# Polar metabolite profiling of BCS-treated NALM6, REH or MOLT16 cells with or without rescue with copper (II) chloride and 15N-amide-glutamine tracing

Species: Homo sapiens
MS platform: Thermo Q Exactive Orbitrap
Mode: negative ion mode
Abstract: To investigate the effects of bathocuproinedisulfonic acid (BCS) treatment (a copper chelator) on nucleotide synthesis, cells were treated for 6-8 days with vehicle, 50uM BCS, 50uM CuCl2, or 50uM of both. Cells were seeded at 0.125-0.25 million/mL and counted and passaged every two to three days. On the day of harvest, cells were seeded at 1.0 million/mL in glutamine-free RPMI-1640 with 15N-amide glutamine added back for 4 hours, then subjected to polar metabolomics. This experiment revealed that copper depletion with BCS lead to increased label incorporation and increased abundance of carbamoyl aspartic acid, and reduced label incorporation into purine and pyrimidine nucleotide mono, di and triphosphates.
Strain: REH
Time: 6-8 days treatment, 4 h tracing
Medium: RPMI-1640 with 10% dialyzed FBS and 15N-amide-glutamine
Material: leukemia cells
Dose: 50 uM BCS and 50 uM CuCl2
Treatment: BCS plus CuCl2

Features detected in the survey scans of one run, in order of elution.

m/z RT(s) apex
154.949 9 3.3e5
232.926 11 3.7e5
109.042 23 2.6e6
132.058 23 1.9e6
148.053 23 1.8e6
172.959 23 1.6e6
134.038 23 1.6e6
136.053 23 1.5e6
122.038 23 1.3e6
121.054 23 1.2e6
163.064 23 1.2e6
145.054 23 1.2e6
107.038 23 1.1e6
133.054 23 9.7e5
120.058 23 9.7e5
232.926 23 9.6e5
124.053 23 9.0e5
175.064 23 8.6e5
119.027 23 8.4e5
125.037 23 8.3e5
154.949 23 8.2e5
118.043 23 8.0e5
111.022 23 7.9e5
171.069 23 7.9e5
179.059 23 7.9e5
131.038 23 7.8e5
150.069 23 7.7e5
121.043 23 7.6e5
130.043 23 7.4e5
164.048 23 6.8e5
166.064 23 6.7e5
162.069 23 6.6e5
95.025 23 6.6e5
147.069 23 6.5e5
152.048 23 6.5e5
157.053 23 6.3e5
161.048 23 6.0e5
189.080 23 6.0e5
177.080 23 6.0e5
159.069 23 6.0e5
187.064 23 5.7e5
149.048 23 5.5e5
133.042 23 5.5e5
123.022 23 5.4e5
150.032 23 5.3e5
160.053 23 5.3e5
191.059 23 5.1e5
151.053 23 4.9e5
138.033 23 4.8e5
205.074 23 4.8e5
178.064 23 4.7e5
146.038 23 4.7e5
139.053 23 4.6e5
176.048 23 4.5e5
108.022 23 4.4e5
173.048 23 4.4e5
107.026 23 4.3e5
140.048 23 4.3e5
135.069 23 4.2e5
202.075 23 4.2e5
216.090 23 3.8e5
138.069 23 3.8e5
149.037 23 3.8e5
201.079 23 3.7e5
126.033 23 3.7e5
135.058 23 3.7e5
193.074 23 3.6e5
180.043 23 3.6e5
168.043 23 3.5e5
162.032 23 3.4e5
190.075 23 3.4e5
127.053 23 3.3e5
146.074 23 3.2e5
214.075 23 3.1e5
194.058 23 3.1e5
135.022 23 3.1e5
177.043 23 3.1e5
232.085 23 3.1e5
186.080 23 3.1e5
151.064 23 3.0e5
221.069 23 3.0e5
182.058 23 3.0e5
144.058 23 3.0e5
173.085 23 3.0e5
154.064 23 2.9e5
198.080 23 2.9e5
218.069 23 2.8e5
141.032 23 2.8e5
174.069 23 2.7e5
209.069 23 2.7e5
165.043 23 2.7e5
172.064 23 2.7e5
203.059 23 2.7e5
137.048 23 2.6e5
155.048 23 2.6e5
200.095 23 2.6e5
228.090 23 2.6e5
167.048 23 2.6e5
207.090 23 2.5e5
190.064 23 2.5e5
184.064 23 2.5e5
188.059 23 2.4e5
127.017 23 2.4e5
244.085 23 2.4e5
292.892 23 2.4e5
172.053 23 2.3e5
191.095 23 2.3e5
149.085 23 2.3e5
158.037 23 2.3e5
165.080 23 2.3e5
192.043 23 2.3e5
147.058 23 2.3e5
134.074 23 2.2e5
167.059 23 2.1e5
233.069 23 2.1e5
200.059 23 2.1e5
204.090 23 2.1e5
160.064 23 2.1e5
207.053 23 2.1e5
192.079 23 2.0e5
246.100 23 2.0e5
180.079 23 2.0e5
108.058 23 1.9e5
230.069 23 1.9e5
248.080 23 1.9e5
258.100 23 1.9e5
229.085 23 1.9e5
161.085 23 1.9e5
235.085 23 1.9e5
159.033 23 1.9e5
243.101 23 1.9e5
310.903 23 1.9e5
189.043 23 1.9e5
236.080 23 1.9e5
173.959 23 1.8e5
370.870 23 1.8e5
259.095 23 1.8e5
234.101 23 1.8e5
164.084 23 1.8e5
230.106 23 1.7e5
226.075 23 1.7e5
203.095 23 1.7e5
255.101 23 1.7e5
271.096 23 1.7e5
166.027 23 1.7e5
176.084 23 1.7e5
154.027 23 1.7e5
131.038 37 1.8e5
232.926 45 2.0e5
232.926 53 2.7e5
131.038 53 2.0e5
107.038 61 5.9e5
179.059 61 3.1e5
131.038 61 2.7e5
166.064 61 2.4e5
191.059 61 2.0e5
193.074 61 1.7e5
135.069 61 1.7e5
172.959 73 1.6e6
107.038 73 6.8e5
232.926 73 6.4e5
179.059 73 3.0e5
107.026 73 2.7e5
131.038 73 2.6e5
108.022 73 2.6e5
140.048 73 1.9e5
232.926 82 6.6e5
154.949 82 5.5e5
131.038 88 2.3e5
90.010 90 2.6e5
232.926 97 3.0e5
80.965 99 1.5e6
834.531 100 3.4e5
857.520 100 2.9e5
911.567 100 2.1e5
534.304 100 1.6e5
835.535 102 3.5e5
812.547 102 3.4e5
284.260 103 2.0e5
885.552 103 2.3e6
654.304 103 1.2e6
325.185 103 1.1e6
788.548 103 8.4e5
883.536 103 7.3e5
747.520 103 6.1e5
484.307 103 6.1e5
748.528 103 5.8e5
868.573 103 5.6e5
722.515 103 4.9e5
806.593 103 4.8e5
836.545 103 4.0e5
760.515 103 4.0e5
838.562 103 4.0e5
847.592 103 4.0e5
861.552 103 3.6e5
786.531 103 3.6e5
764.526 103 3.5e5
828.578 103 3.3e5
810.532 103 2.6e5
312.292 103 2.4e5
945.356 103 2.1e5
768.554 103 2.0e5
716.526 103 2.0e5
738.510 103 1.9e5
281.249 104 3.6e5
257.982 104 3.5e5
844.572 104 3.4e5
232.926 104 2.9e5
871.592 104 2.6e5
395.038 104 2.2e5
854.593 104 2.2e5
744.556 104 1.8e5
425.005 106 5.1e5
145.054 106 6.0e5
171.069 106 4.4e5
175.064 106 4.2e5
131.038 106 4.1e5
164.048 106 2.9e5
161.048 106 2.6e5
189.080 106 2.5e5
187.064 106 2.4e5
178.064 106 2.1e5
146.074 106 1.8e5
166.064 106 1.7e5
265.149 107 2.6e6
820.573 107 1.7e6
298.944 107 1.2e6
846.589 107 9.5e5
311.170 107 8.9e5
766.542 107 8.2e5
259.985 107 5.7e5
792.541 107 5.5e5
842.557 107 5.5e5
750.546 107 5.2e5
870.589 107 4.6e5
794.555 107 4.6e5
818.557 107 4.3e5
447.136 107 4.3e5
746.514 107 3.9e5
297.154 107 3.6e5
348.038 107 3.4e5
339.200 107 3.3e5
244.009 107 3.2e5
807.597 107 3.0e5
365.990 107 2.9e5
626.273 107 2.8e5
698.559 107 2.7e5
382.999 107 2.6e5
689.153 107 2.5e5
394.007 107 2.4e5
866.557 107 2.4e5
872.602 107 2.4e5
456.965 107 2.2e5
326.188 107 2.2e5
226.007 107 2.2e5
388.062 107 2.2e5
241.218 107 2.1e5
229.018 107 2.1e5
226.030 107 2.1e5
351.005 107 2.0e5
379.206 107 1.8e5
764.565 107 1.8e5
778.563 107 1.8e5
269.213 107 1.6e5
423.036 110 2.2e5
180.014 113 8.9e5
257.982 113 4.3e5
212.003 113 3.8e5
151.982 113 3.3e5
305.019 113 2.5e5
179.019 113 2.4e5
105.752 113 2.3e5
257.990 113 2.2e5
506.979 113 2.1e5
454.970 114 2.3e6
309.172 114 1.9e6
347.035 114 1.9e6
364.986 114 1.7e6
408.981 114 8.9e5
224.003 114 5.1e5
227.203 114 3.9e5
279.161 114 2.2e5
233.156 114 2.1e5
152.990 115 2.7e6
349.009 115 2.5e6
265.029 115 1.8e6
374.246 115 1.4e6
276.988 115 1.1e6
275.980 115 9.5e5
274.003 115 8.9e5
260.993 115 7.0e5
391.025 115 6.1e5
420.034 115 5.5e5
485.993 115 4.7e5
135.031 115 4.4e5
210.042 115 4.1e5
122.993 115 4.0e5
269.140 115 3.9e5
199.172 115 3.8e5
168.968 115 3.4e5
410.997 115 3.3e5
135.988 115 3.2e5
742.541 115 2.8e5
422.766 115 2.7e5
94.754 115 2.6e5
869.577 115 2.5e5
426.988 115 2.4e5
290.991 115 2.3e5
366.982 115 2.3e5
108.005 115 2.2e5
239.130 115 2.2e5
872.602 115 2.0e5
209.156 115 2.0e5
236.106 115 2.0e5
182.029 115 1.9e5
230.995 115 1.8e5
341.005 115 1.7e5
395.038 116 2.1e5
248.081 118 3.7e5
258.008 119 5.0e5
456.976 119 4.8e5
393.023 119 2.6e5
352.982 119 1.9e5
763.562 119 3.2e5
185.970 119 3.1e5
94.115 119 3.0e5
375.249 119 3.0e5
228.023 119 2.7e5
423.036 119 2.6e5
639.901 119 2.3e5
350.985 119 2.3e5
332.976 119 2.2e5
337.013 119 2.1e5
551.957 119 2.0e5
277.181 119 1.9e5
584.358 119 1.6e5
185.156 120 2.2e5
158.128 120 1.8e5
349.978 122 3.1e5
157.125 123 1.8e6
171.141 123 5.9e5
154.949 123 2.7e5
232.926 123 2.3e5
205.161 123 1.8e5
80.965 125 1.6e6
192.050 125 8.5e5
333.092 125 6.0e5
850.002 125 3.5e5
378.987 125 3.3e5
316.040 125 2.8e5
289.102 125 2.4e5
165.042 125 2.3e5
143.109 126 9.1e5
242.053 128 3.6e5
272.051 128 2.8e5
243.180 128 2.1e5
378.023 131 1.7e5
346.051 132 2.5e6
242.177 132 1.7e6
257.982 132 4.7e5
179.059 132 3.0e5
770.056 132 3.0e5
202.075 132 2.2e5
279.045 132 2.1e5
379.027 132 2.0e5
150.032 132 2.0e5
254.053 132 1.9e5
140.048 132 1.8e5
216.090 132 1.8e5
391.286 133 1.1e6
132.058 134 9.1e5
121.054 134 6.1e5
163.064 134 5.4e5
272.063 134 4.0e5
133.054 134 3.9e5
175.064 134 3.9e5
197.997 134 3.2e5
212.013 134 2.6e5
138.069 134 2.3e5
108.022 134 2.2e5
107.026 134 2.1e5
164.048 134 2.0e5
187.064 134 1.9e5
393.981 134 1.8e5
213.079 134 1.7e5
457.054 135 4.7e5
106.042 135 2.4e6
302.061 135 1.2e6
148.053 135 7.3e5
129.094 135 7.1e5
120.058 135 6.7e5
145.054 135 6.3e5
131.038 135 6.2e5
130.043 135 6.0e5
157.053 135 5.1e5
171.069 135 4.5e5
118.043 135 4.5e5
159.069 135 3.4e5
116.027 135 3.3e5
189.079 135 3.1e5
